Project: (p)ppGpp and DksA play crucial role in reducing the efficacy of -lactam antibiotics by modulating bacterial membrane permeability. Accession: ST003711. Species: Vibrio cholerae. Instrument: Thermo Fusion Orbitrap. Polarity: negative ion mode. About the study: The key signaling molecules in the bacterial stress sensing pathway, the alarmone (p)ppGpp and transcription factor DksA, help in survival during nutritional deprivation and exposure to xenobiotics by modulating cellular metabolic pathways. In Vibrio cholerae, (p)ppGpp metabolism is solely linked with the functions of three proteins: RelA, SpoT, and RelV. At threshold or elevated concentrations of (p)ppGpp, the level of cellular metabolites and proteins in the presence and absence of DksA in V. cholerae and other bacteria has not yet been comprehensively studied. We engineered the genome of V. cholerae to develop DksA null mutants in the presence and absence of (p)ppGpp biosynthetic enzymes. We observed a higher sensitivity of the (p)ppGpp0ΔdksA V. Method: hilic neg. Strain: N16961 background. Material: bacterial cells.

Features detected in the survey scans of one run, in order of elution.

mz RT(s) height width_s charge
498.161 388 1.7e4 7 -
738.678 388 1.3e4 11 -
722.704 388 1.0e4 14 -
234.901 388 9.4e3 20 -
468.888 388 9.1e3 25 -
99.009 388 8.8e3 11 -
760.660 388 8.3e3 9 -
185.155 388 6.8e3 60 -
180.088 388 6.3e3 34 -
506.766 388 5.8e3 11 -
604.821 388 5.3e3 16 -
504.768 390 3.6e4 12 -
352.862 390 2.6e4 37 -
602.746 390 2.2e4 12 -
640.702 390 1.7e4 11 -
450.838 390 1.6e4 27 -
444.766 390 1.6e4 23 -
624.727 390 1.4e4 9 -
586.772 390 1.3e4 18 -
268.879 390 1.2e4 27 -
196.945 390 1.1e4 28 -
316.864 390 8.6e3 43 -
776.635 390 7.7e3 9 -
294.179 390 6.2e3 41 -
279.233 390 6.1e3 37 -
132.900 390 5.5e3 30 -
153.030 390 5.4e3 39 -
93.009 390 5.4e3 44 -
442.768 392 3.0e4 20 -
178.072 392 3.0e4 7 -
488.794 392 1.8e4 14 -
426.794 392 1.7e4 23 3
480.724 392 1.4e4 18 -
332.878 392 1.3e4 27 -
220.971 392 1.3e4 34 -
406.791 392 1.2e4 21 -
464.750 392 1.0e4 16 -
542.724 392 9.6e3 14 -
580.699 392 9.4e3 14 -
350.825 392 8.7e3 21 -
518.698 392 7.5e3 34 -
618.654 392 7.2e3 7 -
662.683 392 6.7e3 7 -
384.763 392 6.3e3 25 -
600.683 392 6.3e3 21 -
390.817 392 6.2e3 12 -
714.634 392 6.0e3 9 -
540.680 392 5.1e3 18 -
127.076 392 5.0e3 39 -
157.123 393 2.9e4 42 -
172.899 393 2.4e4 30 -
154.928 393 2.1e4 28 -
578.701 393 1.4e4 14 -
428.791 393 1.1e4 30 -
391.021 393 1.0e4 83 -
276.950 393 9.9e3 34 -
376.945 393 9.7e3 30 -
288.825 393 9.2e3 12 -
516.701 393 7.8e3 32 -
339.992 393 7.2e3 34 -
616.657 393 7.0e3 11 -
500.727 393 6.6e3 20 -
339.200 393 5.7e3 44 -
564.706 393 5.5e3 11 -
246.832 393 5.1e3 21 -
98.967 395 5.6e4 51 -
306.835 395 5.0e4 25 -
404.812 395 2.6e4 28 -
308.833 395 2.1e4 30 -
562.727 395 1.2e4 11 -
228.028 395 1.1e4 16 -
118.918 395 1.0e4 39 -
194.906 395 9.9e3 25 -
292.859 395 9.4e3 34 -
180.840 395 9.1e3 48 -
156.925 395 8.5e3 16 -
482.721 395 7.4e3 21 -
390.797 395 6.9e3 12 -
654.631 395 6.8e3 11 -
466.748 395 5.8e3 14 -
636.660 395 5.1e3 21 -
320.765 395 5.0e3 25 -
134.047 397 4.0e4 57 -
290.861 397 2.9e4 30 -
92.928 397 2.7e4 30 -
380.768 397 1.8e4 27 -
388.838 397 1.7e4 32 -
364.794 397 1.3e4 30 -
344.791 397 1.3e4 35 -
130.957 397 1.2e4 25 -
282.791 397 1.1e4 32 -
366.791 397 1.1e4 30 -
390.836 397 1.0e4 32 -
478.745 397 9.6e3 28 -
420.721 397 9.0e3 12 -
564.725 397 7.7e3 11 -
244.835 397 7.0e3 27 -
404.747 397 6.6e3 27 -
270.003 397 6.3e3 21 -
270.877 397 5.8e3 30 -
